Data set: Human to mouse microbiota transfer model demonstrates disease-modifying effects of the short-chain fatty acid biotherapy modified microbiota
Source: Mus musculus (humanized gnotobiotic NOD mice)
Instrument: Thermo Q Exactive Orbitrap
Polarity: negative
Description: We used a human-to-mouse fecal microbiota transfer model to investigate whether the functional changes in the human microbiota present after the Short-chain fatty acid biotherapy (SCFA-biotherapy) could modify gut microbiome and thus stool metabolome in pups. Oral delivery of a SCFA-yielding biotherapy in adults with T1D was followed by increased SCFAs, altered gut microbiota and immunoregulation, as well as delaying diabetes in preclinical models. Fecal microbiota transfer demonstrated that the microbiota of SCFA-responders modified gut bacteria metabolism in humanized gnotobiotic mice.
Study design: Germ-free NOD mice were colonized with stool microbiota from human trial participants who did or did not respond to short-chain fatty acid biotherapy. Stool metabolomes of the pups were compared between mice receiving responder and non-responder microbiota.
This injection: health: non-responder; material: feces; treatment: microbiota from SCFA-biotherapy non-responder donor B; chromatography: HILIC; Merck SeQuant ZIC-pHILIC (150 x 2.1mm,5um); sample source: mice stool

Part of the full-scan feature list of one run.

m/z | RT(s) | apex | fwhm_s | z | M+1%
330.1056 | 394 | 2.8e5 | 22 | - | -
217.1191 | 395 | 3.0e5 | 73 | - | -
94.9804 | 397 | 1.3e6 | 9 | - | -
255.0564 | 397 | 1.0e6 | 36 | - | -
100.9854 | 398 | 2.3e6 | 140 | - | -
106.0409 | 398 | 6.6e5 | 5 | - | -
253.0224 | 398 | 3.6e5 | 32 | - | -
122.9674 | 400 | 4.6e5 | 81 | - | -
137.0242 | 400 | 4.2e5 | 28 | - | -
193.0140 | 404 | 3.0e5 | 14 | - | -
94.9804 | 406 | 1.5e6 | 9 | - | -
256.0646 | 407 | 6.5e5 | 43 | - | -
106.0409 | 410 | 8.9e5 | 9 | - | -
94.9804 | 412 | 1.5e6 | 4 | - | -
166.9572 | 415 | 3.2e5 | 90 | - | -
144.9752 | 416 | 1.0e6 | 140 | - | -
87.0449 | 417 | 1.3e6 | 18 | - | -
94.9804 | 418 | 1.4e6 | 6 | - | -
106.0409 | 418 | 1.3e6 | 4 | - | -
188.9391 | 420 | 3.8e5 | 70 | - | -
184.9676 | 422 | 3.8e5 | 85 | - | -
304.1167 | 428 | 8.0e5 | 22 | 2 | 30
94.9804 | 429 | 1.6e6 | 18 | - | -
150.9891 | 431 | 3.0e5 | 56 | - | -
135.9708 | 432 | 2.4e6 | 36 | - | -
284.6474 | 440 | 4.8e5 | 25 | - | -
294.1790 | 441 | 5.3e5 | 47 | - | -
194.9967 | 441 | 3.0e5 | 14 | - | -
107.0361 | 443 | 1.8e6 | 6 | - | -
94.9804 | 443 | 1.8e6 | 16 | - | -
227.2013 | 443 | 1.5e6 | 60 | - | -
109.0405 | 443 | 1.4e6 | 6 | - | -
145.0514 | 443 | 9.0e5 | 4 | - | -
91.0300 | 443 | 8.5e5 | 8 | - | -
97.0405 | 443 | 6.7e5 | 9 | - | -
163.0622 | 443 | 6.7e5 | 10 | - | -
150.0671 | 443 | 6.1e5 | 9 | - | -
123.0562 | 443 | 5.7e5 | 8 | - | -
147.0671 | 443 | 3.8e5 | 9 | - | -
131.0354 | 443 | 3.6e5 | 6 | - | -
515.1215 | 444 | 4.2e5 | 15 | - | -
498.2886 | 444 | 2.9e5 | 8 | - | -
531.2987 | 445 | 7.9e5 | 24 | - | -
203.1288 | 445 | 3.4e5 | 15 | - | -
157.0508 | 446 | 4.2e5 | 14 | - | -
486.3299 | 447 | 4.1e5 | 24 | - | -
455.1005 | 447 | 4.1e5 | 10 | - | -
228.2047 | 447 | 3.3e5 | 46 | - | -
143.1075 | 448 | 7.4e5 | 35 | - | -
112.9854 | 448 | 6.0e5 | 26 | - | -
171.1388 | 448 | 2.7e5 | 28 | - | -
130.9310 | 449 | 4.4e5 | 13 | - | -
293.1755 | 449 | 3.1e6 | 41 | - | -
116.9343 | 449 | 2.3e6 | 11 | - | -
485.3264 | 449 | 1.1e6 | 30 | - | -
298.6350 | 449 | 8.1e5 | 7 | - | -
248.0926 | 449 | 6.2e5 | 10 | - | -
157.1231 | 449 | 4.4e5 | 34 | - | -
569.3008 | 449 | 4.2e5 | 17 | - | -
304.1158 | 450 | 9.4e5 | 5 | - | -
276.1380 | 450 | 9.2e5 | 6 | - | -
499.3061 | 450 | 7.9e5 | 29 | - | -
324.1257 | 450 | 6.6e5 | 17 | - | -
164.0352 | 450 | 6.0e5 | 5 | - | -
815.5642 | 450 | 5.1e5 | 4 | - | -
316.1336 | 450 | 4.5e5 | 7 | - | -
431.2505 | 450 | 3.8e5 | 6 | - | -
170.9755 | 450 | 3.8e5 | 7 | - | -
622.2687 | 450 | 3.6e5 | 14 | - | -
273.1707 | 451 | 1.9e6 | 5 | - | -
611.2554 | 451 | 1.6e6 | 7 | - | -
257.6484 | 451 | 1.5e6 | 5 | - | -
377.1966 | 451 | 1.4e6 | 5 | - | -
330.2030 | 451 | 8.9e5 | 7 | - | -
344.2155 | 451 | 8.8e5 | 5 | - | -
195.0910 | 451 | 8.7e5 | 5 | - | -
166.0591 | 451 | 8.6e5 | 5 | - | -
181.9916 | 451 | 7.9e5 | 5 | - | -
199.1701 | 451 | 6.3e5 | 28 | - | -
425.2889 | 451 | 6.2e5 | 6 | - | -
619.2947 | 451 | 5.8e5 | 6 | - | -
409.2220 | 451 | 5.0e5 | 5 | - | -
584.3545 | 451 | 5.0e5 | 5 | - | -
363.0719 | 451 | 4.8e5 | 5 | - | -
255.1343 | 451 | 4.1e5 | 6 | - | -
387.1057 | 451 | 4.1e5 | 5 | - | -
446.1561 | 451 | 3.7e5 | 5 | - | -
941.5107 | 452 | 1.4e6 | 8 | 1 | 43
214.6094 | 452 | 8.5e5 | 5 | - | -
297.1457 | 452 | 7.9e5 | 5 | - | -
406.2675 | 452 | 7.0e5 | 5 | - | -
274.0390 | 452 | 6.4e5 | 4 | - | -
493.1607 | 452 | 5.7e5 | 5 | - | -
194.0457 | 452 | 5.7e5 | 12 | - | -
127.0763 | 452 | 4.5e5 | 5 | - | -
269.1033 | 453 | 8.5e5 | 5 | - | -
238.0438 | 453 | 7.2e5 | 9 | - | -
235.6190 | 453 | 6.9e5 | 5 | - | -
582.3400 | 453 | 6.6e5 | 5 | - | -
267.1337 | 453 | 6.5e5 | 8 | - | -
